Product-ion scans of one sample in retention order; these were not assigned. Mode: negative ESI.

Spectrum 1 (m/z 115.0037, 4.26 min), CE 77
41.0033 = 175 | 43.0189 = 99 | 44.9982 = 111 | 71.0139 = 999 | 71.0503 = 23 | 87.0088 = 29 | 115.0037 = 382

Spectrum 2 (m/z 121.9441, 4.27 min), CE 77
41.9950 = 28 | 41.9985 = 27 | 45.9935 = 33 | 56.0614 = 25 | 61.0206 = 208 | 61.9883 = 999 | 76.0394 = 35 | 78.8971 = 24 |
79.9575 = 26 | 91.0585 = 543 | 94.0301 = 56 | 121.9443 = 73

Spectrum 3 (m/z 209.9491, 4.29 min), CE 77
61.9884 = 999 | 209.9491 = 279

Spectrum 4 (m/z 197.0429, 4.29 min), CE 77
45.9935 = 25 | 61.9884 = 999 | 76.9702 = 64 | 126.0564 = 42 | 134.8654 = 70 | 154.9478 = 39 | 178.9837 = 133

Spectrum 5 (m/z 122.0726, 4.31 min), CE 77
40.0256 = 24 | 45.9936 = 30 | 60.9388 = 26 | 61.0206 = 182 | 61.9884 = 999 | 76.0135 = 23 | 79.9573 = 128 | 86.0379 = 24 |
91.0586 = 483 | 94.0298 = 42 | 94.9810 = 47 | 116.1325 = 27 | 122.0727 = 195

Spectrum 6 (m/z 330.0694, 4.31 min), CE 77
61.9884 = 999 | 78.9714 = 26 | 275.9352 = 47 | 276.9314 = 66

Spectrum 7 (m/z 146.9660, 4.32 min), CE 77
45.9935 = 33 | 61.9884 = 999

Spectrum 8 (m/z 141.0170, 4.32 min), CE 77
59.0139 = 999

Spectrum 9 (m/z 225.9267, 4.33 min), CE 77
61.9884 = 999 | 225.9269 = 200

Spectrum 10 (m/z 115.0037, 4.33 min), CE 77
41.0033 = 118 | 43.0189 = 86 | 44.9982 = 92 | 71.0139 = 999 | 87.0088 = 38 | 115.0038 = 362

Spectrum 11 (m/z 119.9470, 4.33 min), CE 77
45.9935 = 29 | 61.9884 = 999 | 119.9471 = 56

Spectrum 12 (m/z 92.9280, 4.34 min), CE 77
48.0566 = 92 | 61.0188 = 103 | 65.0147 = 154 | 92.9279 = 999

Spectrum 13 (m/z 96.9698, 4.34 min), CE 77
60.9932 = 999 | 82.0842 = 680

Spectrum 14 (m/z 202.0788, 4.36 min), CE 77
59.0139 = 999 | 61.9884 = 231 | 132.9244 = 31 | 138.0999 = 37 | 174.9932 = 55 | 193.7880 = 31

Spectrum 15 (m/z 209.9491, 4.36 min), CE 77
61.9884 = 999 | 209.9491 = 269

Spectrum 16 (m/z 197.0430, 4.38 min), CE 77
45.9935 = 42 | 61.9884 = 999 | 74.0875 = 26 | 76.9701 = 44 | 78.9736 = 23 | 108.8933 = 24 | 126.0563 = 50 | 134.0475 = 31 |
134.8656 = 33 | 178.9839 = 115

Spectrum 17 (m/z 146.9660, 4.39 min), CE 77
45.9935 = 27 | 61.9884 = 999 | 89.0245 = 26

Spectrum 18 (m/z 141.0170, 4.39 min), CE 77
59.0139 = 999

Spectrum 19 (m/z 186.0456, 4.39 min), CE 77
42.9997 = 285 | 71.0139 = 65 | 115.0209 = 999

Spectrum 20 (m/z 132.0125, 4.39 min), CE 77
41.0308 = 96 | 42.0033 = 79 | 42.9996 = 33 | 44.9983 = 87 | 59.0413 = 126 | 69.0258 = 29 | 87.0362 = 606 | 114.0246 = 71 |
115.0209 = 66 | 132.0127 = 999

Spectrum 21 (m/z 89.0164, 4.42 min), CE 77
41.0033 = 165 | 43.0190 = 999 | 71.0139 = 54 | 87.0086 = 34

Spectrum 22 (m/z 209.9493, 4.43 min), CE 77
61.9884 = 999 | 152.9957 = 22 | 209.9492 = 251

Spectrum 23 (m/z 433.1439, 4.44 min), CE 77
57.9909 = 41 | 61.9884 = 216 | 101.1225 = 32 | 115.0210 = 167 | 119.9473 = 39 | 158.9283 = 42 | 186.0463 = 37 | 187.0420 = 999 |
188.0453 = 49 | 255.0198 = 35 | 321.2109 = 35

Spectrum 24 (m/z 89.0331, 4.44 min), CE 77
41.0034 = 171 | 43.0190 = 999 | 71.0140 = 43 | 87.0089 = 27

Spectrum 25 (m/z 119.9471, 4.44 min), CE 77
45.9936 = 40 | 61.9884 = 999 | 79.9576 = 36 | 119.9470 = 75

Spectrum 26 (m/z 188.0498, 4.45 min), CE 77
42.9997 = 526 | 71.0139 = 94 | 72.0173 = 57 | 89.0244 = 31 | 114.0245 = 110 | 115.0209 = 999 | 116.0243 = 967

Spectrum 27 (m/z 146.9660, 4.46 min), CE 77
45.9935 = 29 | 61.9884 = 999 | 89.0245 = 24

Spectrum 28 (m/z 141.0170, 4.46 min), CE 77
59.0139 = 999

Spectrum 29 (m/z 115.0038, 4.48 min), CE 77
41.0033 = 137 | 42.9997 = 89 | 43.0190 = 101 | 44.9982 = 95 | 71.0139 = 999 | 87.0088 = 33 | 115.0039 = 410

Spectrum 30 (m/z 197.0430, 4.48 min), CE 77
61.9884 = 999 | 65.9963 = 29 | 75.0831 = 33 | 115.0210 = 45 | 126.0563 = 51 | 134.8657 = 69 | 150.0568 = 39 | 150.8576 = 36 |
154.9484 = 28 | 178.9842 = 120

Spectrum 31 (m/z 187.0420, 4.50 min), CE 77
42.9997 = 144 | 71.0139 = 31 | 115.0209 = 519 | 187.0420 = 999

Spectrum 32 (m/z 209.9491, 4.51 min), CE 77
61.9884 = 999 | 78.9592 = 20 | 152.9958 = 22 | 209.9492 = 214

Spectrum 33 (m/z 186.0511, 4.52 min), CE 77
42.9997 = 237 | 71.0139 = 58 | 115.0209 = 999

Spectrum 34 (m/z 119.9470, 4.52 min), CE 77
45.9935 = 39 | 61.9884 = 999 | 79.9575 = 60 | 119.9472 = 62

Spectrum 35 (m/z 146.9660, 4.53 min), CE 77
45.9935 = 30 | 61.9884 = 999

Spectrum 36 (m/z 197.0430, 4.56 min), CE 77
45.9935 = 30 | 61.9884 = 999 | 76.9702 = 40 | 101.9119 = 20 | 126.0565 = 48 | 178.9841 = 81

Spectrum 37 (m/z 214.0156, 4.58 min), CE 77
61.9884 = 95 | 64.9883 = 47 | 78.9190 = 81 | 80.9171 = 43 | 90.1227 = 42 | 123.0565 = 48 | 132.0126 = 999 | 132.9819 = 142

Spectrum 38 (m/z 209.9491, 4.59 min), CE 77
61.9884 = 999 | 78.9591 = 39 | 152.9960 = 39 | 209.9492 = 238

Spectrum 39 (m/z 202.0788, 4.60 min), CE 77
59.0139 = 999 | 61.9884 = 173 | 68.0846 = 33 | 77.9965 = 29 | 102.8668 = 33 | 113.0244 = 37 | 123.9895 = 29 | 155.8155 = 31 |
174.9920 = 53

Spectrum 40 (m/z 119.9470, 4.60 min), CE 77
45.9935 = 29 | 61.9884 = 999 | 79.9574 = 56 | 119.9470 = 62

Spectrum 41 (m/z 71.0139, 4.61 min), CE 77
40.4041 = 28 | 41.0033 = 155 | 43.0190 = 71 | 43.9987 = 28 | 44.9982 = 49 | 47.9166 = 31 | 50.2097 = 33 | 53.0033 = 45 |
54.6907 = 30 | 55.5113 = 34 | 55.7408 = 35 | 55.7605 = 33 | 56.8800 = 31 | 59.4239 = 30 | 66.7944 = 35 | 71.0139 = 999

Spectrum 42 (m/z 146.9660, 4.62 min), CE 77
45.9935 = 31 | 61.9884 = 999

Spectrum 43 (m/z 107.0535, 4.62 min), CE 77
58.0290 = 41 | 76.0396 = 999 | 107.0536 = 437

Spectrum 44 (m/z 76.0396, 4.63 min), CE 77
42.9018 = 11 | 58.0290 = 33 | 69.9906 = 9 | 76.0396 = 999

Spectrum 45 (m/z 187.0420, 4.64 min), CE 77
42.9997 = 229 | 71.0139 = 38 | 115.0209 = 680 | 187.0419 = 999

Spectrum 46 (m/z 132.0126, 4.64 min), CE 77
41.0307 = 126 | 42.0033 = 56 | 44.9982 = 117 | 59.0413 = 111 | 87.0362 = 790 | 132.0125 = 999

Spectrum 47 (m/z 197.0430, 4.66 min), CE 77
45.9935 = 30 | 61.9884 = 999 | 76.9702 = 41 | 126.0562 = 30 | 154.9475 = 38 | 178.9840 = 113

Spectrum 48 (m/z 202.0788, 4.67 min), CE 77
59.0139 = 999 | 61.9884 = 191 | 89.9450 = 22 | 113.0244 = 39 | 159.0334 = 61 | 159.0507 = 24 | 160.9778 = 29 | 172.0172 = 26 |
174.9928 = 62

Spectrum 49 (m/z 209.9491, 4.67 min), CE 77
61.9884 = 999 | 78.9593 = 27 | 152.9959 = 26 | 209.9492 = 230

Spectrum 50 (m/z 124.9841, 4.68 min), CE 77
45.9935 = 44 | 61.9884 = 999

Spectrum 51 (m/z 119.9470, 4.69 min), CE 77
61.9884 = 999 | 119.9470 = 70

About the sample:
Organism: Mus musculus
Mass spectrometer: Thermo orbitrap exploris 240
Preparation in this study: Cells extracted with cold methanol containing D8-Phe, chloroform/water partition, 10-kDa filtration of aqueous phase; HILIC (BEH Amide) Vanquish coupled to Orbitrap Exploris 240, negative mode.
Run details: treatment: 13C-labelled BCAA (Leu, Ile, Val) tracer; material: differentiated brown adipocytes; time: 6 h; genotype: MBC knockout; Cell
Project: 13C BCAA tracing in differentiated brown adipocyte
